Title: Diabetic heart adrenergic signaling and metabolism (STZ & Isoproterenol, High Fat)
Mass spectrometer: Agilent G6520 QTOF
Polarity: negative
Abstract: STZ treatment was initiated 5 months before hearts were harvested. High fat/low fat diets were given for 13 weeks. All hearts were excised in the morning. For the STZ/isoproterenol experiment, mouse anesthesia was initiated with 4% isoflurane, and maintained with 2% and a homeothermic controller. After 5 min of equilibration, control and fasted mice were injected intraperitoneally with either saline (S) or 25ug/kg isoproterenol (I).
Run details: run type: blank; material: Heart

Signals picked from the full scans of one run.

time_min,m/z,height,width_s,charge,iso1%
23.57,441.873,5.7e2,51,-,-
23.59,534.805,6.2e2,11,-,-
23.60,195.906,5.6e2,8,-,-
23.64,314.907,1.2e3,35,-,-
23.64,254.960,5.4e2,22,-,-
23.65,260.919,1.1e3,53,-,-
23.65,412.825,8.0e2,33,-,-
23.65,578.816,6.2e2,19,-,-
23.67,293.891,1.3e3,74,-,-
23.67,366.889,1.2e3,41,-,-
23.67,290.902,6.1e2,17,-,-
23.69,1016.001,5.3e2,21,-,-
23.70,318.885,1.1e3,31,-,-
23.72,268.900,6.5e2,8,-,-
23.72,330.861,6.2e2,9,-,-
23.74,344.998,1.2e3,47,-,-
23.74,306.077,6.6e2,41,-,-
23.74,209.935,6.2e2,51,-,-
23.75,370.871,8.8e2,15,-,-
23.77,233.048,7.6e2,7,-,-
23.79,332.862,6.7e2,12,-,-
23.80,518.850,6.9e2,24,-,-
23.82,275.109,6.3e2,18,-,-
23.82,282.254,6.2e2,20,-,-
23.82,294.991,5.9e2,4,-,-
23.84,294.891,1.1e3,24,-,-
23.85,1040.038,7.8e2,71,-,-
23.85,439.877,6.8e2,38,-,-
23.87,280.236,6.6e2,26,-,-
23.87,341.995,6.0e2,11,-,-
23.87,500.836,6.0e2,12,-,-
23.92,330.917,1.2e3,12,-,-
23.92,711.941,8.1e2,125,-,-
23.92,276.932,7.4e2,30,-,-
23.92,197.960,6.5e2,11,-,-
23.92,235.922,5.7e2,32,-,-
23.92,112.052,5.4e2,12,-,-
23.93,366.887,8.0e2,7,-,-
23.93,316.882,7.4e2,19,-,-
23.93,342.002,6.0e2,13,-,-
